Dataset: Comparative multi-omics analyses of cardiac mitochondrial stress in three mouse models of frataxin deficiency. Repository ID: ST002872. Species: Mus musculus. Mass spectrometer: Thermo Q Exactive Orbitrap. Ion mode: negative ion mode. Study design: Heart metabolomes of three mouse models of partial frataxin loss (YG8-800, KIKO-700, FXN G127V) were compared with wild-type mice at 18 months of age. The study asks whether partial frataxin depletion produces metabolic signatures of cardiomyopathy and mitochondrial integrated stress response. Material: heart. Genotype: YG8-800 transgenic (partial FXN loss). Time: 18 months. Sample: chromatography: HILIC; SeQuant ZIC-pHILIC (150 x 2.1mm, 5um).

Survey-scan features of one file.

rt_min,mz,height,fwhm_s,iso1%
7.61,175.025,3.4e4,25,-
7.63,190.036,2.7e5,47,-
7.63,190.018,8.3e4,10,-
7.65,173.045,1.3e5,12,-
7.65,175.061,3.0e4,22,-
7.65,176.981,2.4e4,44,-
7.67,133.052,4.7e4,13,-
7.67,236.023,4.6e4,9,-
7.67,245.064,4.0e4,12,-
7.67,307.067,3.8e4,14,-
7.67,141.023,3.7e4,37,-
7.67,144.002,3.1e4,35,-
7.67,119.039,3.0e4,48,-
7.67,255.012,2.7e4,59,-
7.67,288.120,2.4e4,12,-
7.67,125.900,2.4e4,31,-
7.67,225.064,2.3e4,8,-
7.70,285.086,2.2e5,13,12
7.70,302.099,7.8e4,12,-
7.70,367.088,7.6e4,12,-
7.70,373.077,6.9e4,10,-
7.70,263.053,3.5e4,10,-
7.70,261.041,3.3e4,15,-
7.70,449.092,2.7e4,6,-
7.70,389.071,2.7e4,9,-
7.70,262.986,2.6e4,8,-
7.70,406.084,2.4e4,8,-
7.72,94.990,2.1e5,10,-
7.72,287.017,1.4e5,8,-
7.72,226.057,1.1e5,12,-
7.72,209.066,8.5e4,12,-
7.72,269.006,4.9e4,8,-
7.72,355.067,3.8e4,9,-
7.72,278.054,3.5e4,9,-
7.72,83.014,2.9e4,62,-
7.74,312.112,2.2e5,9,13
7.74,253.031,1.7e5,77,-
7.74,114.936,9.6e4,14,-
7.74,145.014,9.5e4,47,-
7.74,371.149,7.7e4,10,-
7.74,312.050,6.8e4,10,-
7.74,188.036,5.3e4,12,-
7.74,282.119,4.8e4,17,-
7.74,372.058,4.8e4,12,-
7.74,100.040,3.5e4,23,-
7.76,230.047,3.1e5,13,10
7.76,340.070,1.2e5,10,-
7.76,233.021,1.2e5,13,-
7.76,319.076,8.1e4,9,-
7.76,322.060,7.6e4,12,-
7.76,290.055,5.6e4,10,-
7.76,292.031,3.8e4,37,-
7.76,394.053,2.9e4,10,-
7.76,124.007,2.3e4,116,-
7.78,112.988,1.5e5,45,-
7.78,206.002,5.9e4,13,-
7.78,208.000,3.3e4,17,-
7.78,322.009,3.3e4,10,-
7.78,370.044,3.2e4,6,-
7.78,119.031,3.1e4,17,-
7.78,454.061,3.1e4,10,-
7.78,339.086,3.0e4,9,-
7.78,205.072,2.8e4,23,-
7.78,215.103,2.5e4,5,-
7.80,262.995,3.3e4,12,-
7.80,179.017,3.1e4,8,-
7.80,125.900,2.6e4,10,-
7.82,141.011,4.1e4,46,-
7.82,237.008,3.6e4,39,-
7.82,347.025,3.5e4,35,-
7.82,200.000,3.3e4,8,-
7.82,260.021,3.0e4,9,-
7.82,177.032,2.8e4,41,-
7.85,122.025,2.2e5,106,-
7.85,133.052,5.2e4,10,-
7.87,216.984,6.3e4,12,-
7.87,119.039,3.2e4,15,-
7.87,177.048,2.6e4,291,-
7.89,232.979,4.6e4,61,-
7.89,236.992,3.3e4,46,-
7.89,125.044,2.8e4,131,-
7.91,114.936,1.0e5,87,-
7.93,150.042,5.3e4,14,-
7.93,224.114,3.3e4,8,-
7.93,138.031,3.1e4,192,-
7.93,368.977,2.7e4,14,-
7.93,410.987,2.6e4,22,-
7.95,100.012,2.8e4,66,-
7.95,337.015,2.8e4,37,-
7.97,172.958,2.2e5,63,-
7.97,281.051,9.6e4,16,-
7.97,266.085,5.1e4,6,-
7.97,203.090,3.7e4,9,-
7.97,143.057,3.5e4,8,-
7.97,463.011,3.0e4,45,-
7.97,180.030,2.9e4,42,-
7.97,239.060,2.6e4,15,-
7.97,177.033,2.5e4,36,-
8.00,239.066,8.5e4,11,-
8.00,290.945,8.2e4,34,-
8.00,289.986,4.2e4,11,-
8.00,280.067,3.8e4,11,-
8.00,286.973,3.7e4,45,-
8.00,241.063,3.4e4,8,-
8.00,152.996,3.3e4,115,-
8.00,293.121,3.1e4,6,-
8.00,173.957,2.5e4,19,-
8.02,187.033,1.9e5,14,-
8.02,263.111,1.3e5,10,-
8.02,130.014,5.3e4,46,-
8.02,187.111,4.9e4,5,-
8.02,203.014,4.1e4,13,-
8.02,104.035,3.7e4,82,-
8.04,270.975,1.6e5,15,-
8.04,143.046,1.2e5,13,-
8.04,125.001,1.0e5,5,-
8.04,146.082,9.8e4,10,-
8.04,128.072,9.1e4,13,-
8.04,263.040,8.0e4,18,-
8.04,114.024,7.5e4,11,-
8.04,186.974,7.3e4,6,-
8.04,192.998,5.5e4,8,-
8.04,186.054,4.8e4,6,-
8.04,274.112,4.5e4,10,-
8.04,215.129,4.5e4,8,-
8.04,211.009,4.3e4,13,-
8.06,269.055,2.0e5,11,-
8.06,261.046,1.2e5,14,-
8.06,287.989,9.8e4,15,-
8.06,217.012,8.0e4,10,-
8.06,271.051,7.3e4,8,-
8.06,298.989,6.8e4,9,-
8.06,925.708,5.7e4,9,-
8.06,222.011,4.8e4,6,-
8.06,362.981,4.5e4,9,-
8.06,328.045,4.0e4,6,-
8.06,343.049,3.8e4,14,-
8.08,115.020,3.2e5,14,-
8.08,233.078,2.5e5,11,6
8.08,293.033,2.1e5,8,-
8.08,125.001,1.6e5,9,-
8.08,231.036,1.6e5,19,-
8.08,296.073,1.5e5,13,-
8.08,300.112,1.2e5,13,-
8.08,291.057,8.2e4,9,-
8.08,126.998,6.8e4,10,-
8.08,185.012,6.3e4,6,-
8.08,247.013,6.1e4,16,-
8.08,269.979,5.4e4,6,-
8.08,323.109,4.7e4,8,-
8.10,222.098,2.2e5,11,-
8.10,174.002,1.2e5,18,-
8.10,146.983,1.0e5,15,-
8.10,190.014,8.2e4,123,-
8.10,277.024,5.3e4,8,-
8.12,71.014,1.2e5,16,-
8.12,263.012,8.2e4,64,-
8.12,170.082,4.7e4,36,-
8.12,312.130,4.4e4,6,-
8.12,189.030,4.1e4,11,-
8.12,283.041,3.9e4,11,-
8.14,387.026,8.1e4,38,-
8.14,313.039,5.6e4,13,-
8.14,187.001,4.8e4,11,-
8.14,166.051,3.8e4,45,-
8.14,162.023,2.4e4,6,-
8.16,258.075,1.7e5,11,-
8.16,255.108,1.1e5,8,-
8.16,171.015,5.1e4,6,-
8.16,116.043,3.5e4,139,-
8.18,263.094,2.4e5,9,-
8.18,285.094,1.2e5,9,-
8.18,260.072,6.2e4,9,-
8.18,262.098,5.4e4,9,-
8.18,208.054,3.5e4,19,-
8.18,227.015,3.2e4,11,-
8.21,264.052,1.3e5,10,-
8.21,352.104,1.1e5,70,-
8.21,118.969,8.4e4,64,-
8.21,195.906,5.2e4,11,-
8.21,346.055,4.5e4,8,-
8.21,434.107,3.9e4,62,-
8.21,176.981,3.8e4,36,-
8.21,223.039,3.8e4,6,-
8.21,204.087,3.5e4,8,-
8.21,204.031,3.0e4,8,-
8.21,219.175,2.9e4,31,-
8.21,217.035,2.7e4,8,-
8.21,504.092,2.6e4,6,-
8.23,225.098,3.2e5,11,10
8.23,142.998,2.7e5,13,-
8.23,140.969,1.3e5,10,-
8.23,194.046,1.0e5,11,-
8.23,147.066,9.2e4,10,-
8.23,339.146,6.1e4,5,-
8.23,170.046,5.5e4,108,-
8.23,172.061,4.7e4,11,-
8.23,267.027,3.8e4,8,-
8.23,240.008,3.3e4,8,-
8.23,141.022,3.2e4,36,-
8.23,92.034,3.1e4,50,-
8.23,229.000,2.9e4,8,-
8.23,164.072,2.5e4,95,-
8.25,194.906,3.2e5,11,-
8.25,228.072,1.8e5,11,-
8.25,208.934,1.2e5,13,-
8.25,282.156,7.4e4,8,-
8.25,313.114,5.2e4,10,-
8.25,265.002,4.6e4,6,-
8.25,119.030,3.0e4,18,-
8.25,137.987,2.9e4,13,-
8.25,422.089,2.9e4,6,-
8.25,156.963,2.8e4,6,-
8.25,272.883,2.6e4,8,-
8.25,469.029,2.4e4,30,-
8.27,223.020,2.7e5,75,-
8.27,134.895,1.9e5,19,-
8.27,198.074,1.4e5,10,-
8.27,136.891,6.4e4,15,-
8.27,117.929,6.1e4,13,-
8.27,204.970,5.7e4,14,-
8.27,201.049,4.6e4,14,-
8.27,253.093,4.6e4,9,-
8.27,340.086,3.6e4,9,-
8.27,174.030,3.1e4,6,-
8.27,109.008,3.1e4,25,-
8.27,269.050,3.0e4,5,-
8.27,289.069,3.0e4,9,-
8.27,286.974,2.6e4,18,-
8.27,280.078,2.5e4,8,-
8.27,165.067,2.5e4,41,-
8.27,177.092,2.3e4,66,-
8.27,281.248,2.3e4,14,-
8.29,258.083,5.0e4,10,-
8.29,210.931,4.5e4,13,-
8.29,280.978,3.7e4,35,-
8.29,125.900,3.4e4,26,-
8.29,110.001,2.8e4,97,-
8.29,117.069,2.7e4,9,-
8.29,119.038,2.6e4,22,-
8.31,141.011,4.1e4,15,-
8.31,316.088,3.9e4,9,-
8.31,174.992,3.2e4,34,-
8.31,169.062,2.8e4,113,-
8.31,168.078,2.4e4,8,-
8.31,147.946,2.4e4,30,-
8.31,173.957,2.3e4,6,-
8.33,305.023,1.3e5,66,-
8.33,172.015,4.3e4,10,-
8.33,198.975,3.7e4,19,-
8.35,196.059,1.4e5,10,-
8.35,203.104,1.2e5,9,-
8.35,256.068,5.8e4,11,-
8.35,338.071,4.4e4,10,-
8.35,420.074,2.9e4,10,-
8.35,251.101,2.8e4,5,-
8.35,209.030,2.5e4,16,-
8.37,151.026,2.7e5,5,-
8.37,199.033,1.3e5,9,-
8.37,282.084,1.1e5,13,-
8.37,335.143,5.7e4,10,-
8.37,159.077,4.7e4,10,-
8.37,278.062,3.7e4,8,-
8.37,311.099,3.2e4,6,-
8.37,271.042,2.6e4,20,-
8.37,364.087,2.5e4,6,-
8.37,502.077,2.4e4,8,-
8.39,141.012,3.8e4,26,-
8.39,237.008,3.7e4,24,-
8.39,131.091,3.2e4,97,-
8.39,208.073,2.9e4,7,-
8.39,235.039,2.5e4,6,-
8.41,217.083,1.4e5,11,11
8.41,187.038,5.9e4,12,-
8.41,101.981,4.7e4,22,-
8.41,338.118,3.1e4,9,-
8.41,228.084,2.6e4,12,-
8.41,90.031,2.5e4,32,-
8.43,119.947,1.5e5,27,-
8.43,225.994,6.4e4,17,-
8.43,211.082,6.0e4,15,-
8.43,130.042,2.7e4,23,-
8.43,390.000,2.7e4,11,-
8.43,202.029,2.7e4,13,-
8.46,89.047,1.2e5,6,-
8.46,121.944,4.8e4,24,-
8.46,146.959,4.2e4,11,-
8.46,256.020,3.8e4,26,-
8.46,307.997,3.0e4,17,-
8.46,123.989,2.6e4,21,-
8.48,152.002,2.8e5,15,-
8.48,235.953,1.5e5,25,-
8.48,255.019,1.2e5,29,-
8.48,214.057,5.2e4,10,-
8.48,175.025,3.1e4,20,-
8.50,148.970,7.9e4,14,-
8.50,147.963,5.4e4,12,-
8.50,286.003,5.1e4,14,-
8.50,322.114,4.2e4,10,-
8.50,236.980,4.1e4,11,-
8.50,263.117,4.1e4,14,-
8.50,219.977,3.7e4,14,-
8.50,162.940,3.4e4,16,-
8.50,368.006,2.6e4,15,-
8.50,355.079,2.5e4,12,-
8.52,94.972,9.5e4,217,-
8.52,202.026,9.2e4,37,-
8.52,273.076,7.6e4,17,-
8.52,204.000,7.6e4,14,-
8.52,290.136,7.1e4,11,-
8.52,274.066,5.0e4,9,-
8.52,253.996,4.9e4,9,-
8.52,209.949,4.7e4,7,-
8.52,231.943,2.6e4,6,-
8.54,189.088,2.1e5,21,10
8.54,213.124,9.7e4,12,-
8.54,168.066,2.6e4,30,-
8.54,111.045,2.3e4,34,-
8.56,213.013,2.6e5,9,-
8.58,210.038,1.2e5,10,-
8.58,119.039,3.5e4,51,-
8.58,185.994,3.4e4,10,-
8.58,236.992,3.2e4,27,-
8.58,187.010,2.6e4,33,-
8.58,292.041,2.4e4,6,-
8.60,169.017,3.1e5,15,-
8.60,92.975,2.6e5,282,-
8.60,321.051,3.3e4,6,-
8.60,118.005,2.4e4,101,-
8.62,76.012,2.7e4,86,-
8.62,125.900,2.4e4,17,-
8.64,143.021,5.1e4,101,-
8.64,149.045,3.8e4,28,-
8.64,186.002,3.0e4,7,-
8.66,195.044,2.3e5,9,-
8.66,303.060,6.0e4,7,-
8.66,325.041,4.7e4,10,-
8.68,156.991,1.8e5,101,-
8.68,152.023,1.3e5,12,-
8.68,280.068,7.0e4,10,-
8.68,108.020,5.0e4,11,-
8.68,347.033,4.8e4,7,-
8.68,320.062,3.5e4,12,-
8.68,305.097,2.9e4,7,-
8.68,228.000,2.7e4,12,-
8.68,145.062,2.4e4,21,-
8.70,265.030,7.4e4,21,-
8.70,283.013,6.4e4,9,-
8.70,302.051,4.4e4,15,-
8.70,141.011,4.0e4,45,-
8.70,362.130,3.4e4,18,-
8.70,119.031,3.4e4,35,-
8.70,278.077,3.3e4,21,-
8.70,228.085,3.2e4,18,-
8.70,253.050,2.9e4,7,-
8.70,177.032,2.8e4,50,-
8.70,182.032,2.5e4,10,-
8.70,307.042,2.5e4,7,-
8.72,302.122,2.8e5,18,-
8.72,155.010,2.3e5,7,-
8.72,300.143,8.0e4,18,-
8.72,112.023,3.2e4,132,-
8.72,171.041,3.0e4,64,-
8.72,193.072,2.8e4,12,-
8.72,188.093,2.6e4,12,-
8.72,234.033,2.4e4,37,-
8.74,173.009,3.0e5,20,8
8.74,208.986,2.2e5,15,-
8.74,187.109,1.5e5,10,-
8.74,225.055,1.3e5,7,-
8.74,180.033,1.1e5,10,-
8.74,226.012,1.0e5,52,-
8.74,131.010,7.7e4,7,-
8.74,253.093,5.8e4,11,-
8.74,228.009,3.4e4,31,-
8.74,211.036,2.4e4,84,-
8.76,142.998,2.3e5,17,-
8.76,210.983,7.1e4,23,-
8.76,112.015,5.9e4,216,-
8.76,624.333,4.3e4,10,-
8.76,461.248,4.0e4,12,-
8.76,180.088,3.7e4,11,-
8.76,154.037,3.5e4,26,-
8.76,220.128,3.4e4,9,-
8.76,518.284,2.9e4,6,-
8.76,176.056,2.4e4,25,-
8.76,192.103,2.4e4,105,-
8.78,196.074,2.9e5,13,10
8.78,169.098,2.4e5,14,-
8.78,127.001,2.0e5,45,-
8.78,223.093,1.3e5,18,-
8.78,544.308,6.2e4,9,-
8.78,160.061,6.0e4,18,-
8.78,204.124,5.9e4,12,-
8.78,701.455,4.4e4,6,-
8.78,703.434,4.0e4,7,-
8.78,219.098,3.5e4,10,-
8.78,538.370,3.3e4,7,-
8.78,344.132,3.1e4,10,-
8.78,357.180,3.1e4,10,-
